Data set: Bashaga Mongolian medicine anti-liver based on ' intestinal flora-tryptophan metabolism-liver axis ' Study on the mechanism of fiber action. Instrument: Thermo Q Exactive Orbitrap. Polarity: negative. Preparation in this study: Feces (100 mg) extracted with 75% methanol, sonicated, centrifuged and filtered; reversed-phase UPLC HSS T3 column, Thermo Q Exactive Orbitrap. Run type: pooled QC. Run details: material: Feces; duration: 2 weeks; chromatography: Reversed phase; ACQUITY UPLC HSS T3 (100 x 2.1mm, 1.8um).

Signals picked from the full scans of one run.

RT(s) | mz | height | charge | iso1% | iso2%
602 | 123.0075 | 2.9e4 | - | - | -
602 | 415.8766 | 2.9e4 | - | - | -
602 | 405.2318 | 2.8e4 | - | - | -
604 | 200.8581 | 4.5e5 | - | - | -
604 | 222.8403 | 1.1e5 | - | - | -
604 | 146.9223 | 6.6e4 | - | - | -
604 | 115.9230 | 6.6e4 | - | - | -
604 | 257.8463 | 6.2e4 | - | - | -
604 | 215.9932 | 3.5e4 | - | - | -
604 | 371.8610 | 3.3e4 | - | - | -
604 | 285.8411 | 3.3e4 | - | - | -
606 | 491.2470 | 4.1e5 | - | - | -
606 | 427.2981 | 3.9e5 | - | - | -
606 | 433.3323 | 3.6e5 | - | - | -
606 | 382.1452 | 3.3e5 | - | - | -
606 | 372.1167 | 1.9e5 | - | - | -
606 | 461.3636 | 1.5e5 | 1 | 44 | -
606 | 352.2855 | 1.4e5 | - | - | -
606 | 429.2945 | 1.4e5 | - | - | -
606 | 201.8583 | 1.3e5 | - | - | -
606 | 438.1201 | 1.2e5 | - | - | -
606 | 497.2943 | 1.2e5 | 1 | 32 | -
606 | 116.9314 | 9.2e4 | - | - | -
606 | 174.8863 | 5.3e4 | - | - | -
606 | 521.0560 | 5.1e4 | - | - | -
606 | 212.9103 | 4.6e4 | - | - | -
606 | 331.9723 | 3.8e4 | - | - | -
606 | 306.8230 | 3.8e4 | - | - | -
606 | 123.9008 | 3.5e4 | - | - | -
606 | 199.9111 | 3.5e4 | - | - | -
606 | 130.0398 | 3.5e4 | - | - | -
606 | 138.0185 | 3.3e4 | - | - | -
606 | 297.9227 | 3.2e4 | - | - | -
606 | 286.8837 | 3.1e4 | - | - | -
609 | 285.2434 | 4.8e5 | 1 | 17 | -
609 | 293.2122 | 1.0e5 | - | - | -
609 | 295.9224 | 7.5e4 | - | - | -
609 | 342.8725 | 5.4e4 | - | - | -
609 | 157.9697 | 5.2e4 | - | - | -
609 | 353.2306 | 4.2e4 | - | - | -
609 | 238.8353 | 4.2e4 | - | - | -
611 | 429.1946 | 3.0e5 | - | - | -
613 | 699.3191 | 1.3e5 | 1 | 54 | -
613 | 590.4504 | 1.1e5 | - | - | -
613 | 253.1443 | 1.0e5 | - | - | -
613 | 645.3253 | 8.5e4 | - | - | -
615 | 422.1323 | 4.8e5 | 1 | 29 | 36
615 | 419.1532 | 2.2e5 | - | - | -
615 | 555.2778 | 1.3e5 | - | - | -
615 | 267.9279 | 1.2e5 | - | - | -
615 | 303.2331 | 1.1e5 | - | - | -
615 | 585.4152 | 8.8e4 | - | - | -
615 | 238.9315 | 5.7e4 | - | - | -
615 | 397.3320 | 5.2e4 | - | - | -
615 | 117.0180 | 5.0e4 | - | - | -
617 | 339.1481 | 3.7e5 | - | - | -
617 | 427.1219 | 1.6e5 | - | - | -
617 | 401.9252 | 8.4e4 | - | - | -
619 | 256.8461 | 2.9e5 | - | - | -
619 | 312.8361 | 2.0e5 | - | - | -
619 | 491.2835 | 9.9e4 | - | - | -
619 | 160.9345 | 8.9e4 | - | - | -
619 | 198.8638 | 6.7e4 | - | - | -
619 | 413.8814 | 5.1e4 | - | - | -
619 | 563.3352 | 5.0e4 | - | - | -
619 | 359.8628 | 4.9e4 | - | - | -
619 | 157.9302 | 3.5e4 | - | - | -
619 | 227.9061 | 2.3e4 | - | - | -
621 | 367.9179 | 5.0e4 | - | - | -
621 | 323.9092 | 3.9e4 | - | - | -
621 | 229.9156 | 3.3e4 | - | - | -
624 | 455.3165 | 3.6e5 | - | - | -
624 | 566.3539 | 3.2e5 | - | - | -
624 | 517.2624 | 2.8e5 | - | - | -
624 | 329.0279 | 2.6e5 | - | - | -
624 | 539.3362 | 2.0e5 | - | - | -
624 | 217.8534 | 1.4e5 | - | - | -
624 | 178.8392 | 8.0e4 | - | - | -
624 | 587.4309 | 7.8e4 | - | - | -
624 | 331.0248 | 7.6e4 | - | - | -
624 | 102.9555 | 6.4e4 | - | - | -
624 | 265.0564 | 5.8e4 | - | - | -
624 | 445.3322 | 3.4e4 | - | - | -
626 | 160.0240 | 5.1e5 | - | - | -
626 | 279.2328 | 4.6e5 | - | - | -
626 | 194.9050 | 4.6e5 | - | - | -
626 | 452.9227 | 3.8e5 | - | - | -
626 | 181.0708 | 3.8e5 | - | - | -
626 | 447.1454 | 3.5e5 | - | - | -
626 | 195.9968 | 3.5e5 | - | - | -
626 | 384.9352 | 3.4e5 | - | - | -
626 | 301.0330 | 3.1e5 | - | - | -
626 | 231.9312 | 2.9e5 | - | - | -
626 | 180.9721 | 2.8e5 | - | - | -
626 | 353.9541 | 2.8e5 | - | - | -
626 | 121.0282 | 2.7e5 | - | - | -
626 | 466.1663 | 2.4e5 | - | - | -
626 | 520.9097 | 2.4e5 | - | - | -
626 | 396.8908 | 2.2e5 | - | - | -
626 | 187.9410 | 2.1e5 | - | - | -
626 | 192.9281 | 1.7e5 | - | - | -
626 | 115.9150 | 1.6e5 | - | - | -
626 | 356.0469 | 1.5e5 | - | - | -
626 | 328.9036 | 1.5e5 | - | - | -
626 | 209.0660 | 1.4e5 | - | - | -
626 | 408.1608 | 1.3e5 | 1 | 21 | -
626 | 465.2619 | 1.3e5 | - | - | -
626 | 427.1633 | 1.2e5 | - | - | -
626 | 273.0384 | 1.1e5 | - | - | -
626 | 427.1789 | 1.1e5 | - | - | -
626 | 489.9289 | 1.0e5 | - | - | -
626 | 237.0613 | 1.0e5 | - | - | -
626 | 609.4726 | 9.4e4 | - | - | -
626 | 264.9446 | 9.3e4 | - | - | -
626 | 137.0093 | 9.1e4 | - | - | -
626 | 180.8392 | 8.8e4 | - | - | -
626 | 453.1951 | 8.6e4 | - | - | -
626 | 421.9415 | 8.6e4 | - | - | -
626 | 309.1710 | 8.4e4 | - | - | -
626 | 331.9724 | 7.5e4 | - | - | -
626 | 149.0094 | 7.1e4 | - | - | -
626 | 431.1926 | 6.9e4 | - | - | -
626 | 154.0359 | 4.2e4 | - | - | -
626 | 480.2869 | 4.2e4 | - | - | -
626 | 471.3478 | 3.9e4 | - | - | -
626 | 608.4601 | 3.8e4 | - | - | -
626 | 437.1166 | 3.6e4 | - | - | -
626 | 251.0923 | 3.5e4 | - | - | -
626 | 462.1416 | 3.2e4 | - | - | -
626 | 174.9331 | 3.1e4 | - | - | -
628 | 781.3043 | 2.1e5 | 1 | 56 | -
628 | 285.9668 | 1.5e5 | - | - | -
628 | 176.8424 | 1.5e5 | - | - | -
628 | 105.9591 | 1.3e5 | - | - | -
628 | 178.8424 | 1.3e5 | - | - | -
628 | 613.4442 | 1.1e5 | - | - | -
628 | 303.0300 | 1.0e5 | - | - | -
628 | 705.5300 | 1.0e5 | - | - | -
628 | 762.5717 | 9.6e4 | 1 | 51 | -
628 | 438.9320 | 7.6e4 | - | - | -
628 | 115.8859 | 7.1e4 | - | - | -
628 | 525.2884 | 5.3e4 | - | - | -
628 | 116.9606 | 3.8e4 | - | - | -
630 | 505.3746 | 3.6e5 | - | - | -
630 | 467.3277 | 2.4e5 | - | - | -
630 | 473.3634 | 1.3e5 | - | - | -
630 | 115.9159 | 1.2e5 | - | - | -
630 | 328.0520 | 1.2e5 | - | - | -
630 | 306.9190 | 5.2e4 | - | - | -
630 | 537.9000 | 2.8e4 | - | - | -
632 | 417.3374 | 3.0e5 | 1 | 38 | -
632 | 399.1841 | 1.9e5 | - | - | -
632 | 146.9203 | 1.3e5 | - | - | -
632 | 367.2463 | 1.1e5 | - | - | -
632 | 369.2107 | 5.1e4 | - | - | -
632 | 191.1070 | 4.8e4 | - | - | -
634 | 433.3322 | 3.3e5 | - | - | -
634 | 184.9150 | 1.3e5 | - | - | -
634 | 547.0705 | 1.2e5 | 1 | 44 | -
634 | 412.2888 | 8.5e4 | - | - | -
634 | 463.3789 | 6.0e4 | - | - | -
634 | 228.9046 | 4.1e4 | - | - | -
634 | 207.9180 | 3.4e4 | - | - | -
636 | 461.3636 | 1.1e5 | - | - | -
636 | 174.8863 | 6.5e4 | - | - | -
636 | 185.9679 | 6.0e4 | - | - | -
636 | 236.9492 | 4.0e4 | - | - | -
636 | 129.0545 | 3.7e4 | - | - | -
636 | 198.9332 | 3.3e4 | - | - | -
638 | 566.3545 | 2.8e5 | - | - | -
638 | 333.9380 | 1.4e5 | - | - | -
638 | 295.9226 | 6.0e4 | - | - | -
638 | 268.7790 | 5.4e4 | - | - | -
638 | 302.9570 | 4.9e4 | - | - | -
638 | 235.8433 | 4.3e4 | - | - | -
638 | 145.0496 | 4.2e4 | - | - | -
638 | 321.0070 | 3.9e4 | - | - | -
638 | 348.9622 | 3.8e4 | - | - | -
638 | 224.8030 | 3.7e4 | - | - | -
638 | 393.8433 | 3.7e4 | - | - | -
638 | 698.9098 | 3.4e4 | - | - | -
641 | 483.2422 | 1.0e5 | - | - | -
641 | 430.1765 | 7.7e4 | - | - | -
641 | 340.8992 | 5.3e4 | - | - | -
641 | 614.4476 | 4.2e4 | - | - | -
641 | 257.8564 | 3.4e4 | - | - | -
643 | 507.2725 | 4.2e5 | 1 | 23 | 6
643 | 367.1580 | 1.6e5 | - | - | -
643 | 499.3089 | 1.4e5 | 1 | 37 | -
643 | 486.2860 | 4.1e4 | - | - | -
643 | 676.4391 | 4.1e4 | - | - | -
643 | 254.8516 | 3.5e4 | - | - | -
643 | 354.8711 | 3.2e4 | - | - | -
643 | 195.1382 | 3.2e4 | - | - | -
645 | 313.2384 | 2.1e5 | - | - | -
645 | 463.3429 | 1.4e5 | - | - | -
645 | 367.2641 | 1.1e5 | - | - | -
645 | 635.4496 | 9.1e4 | - | - | -
645 | 182.0063 | 3.7e4 | - | - | -
645 | 116.8941 | 3.0e4 | - | - | -
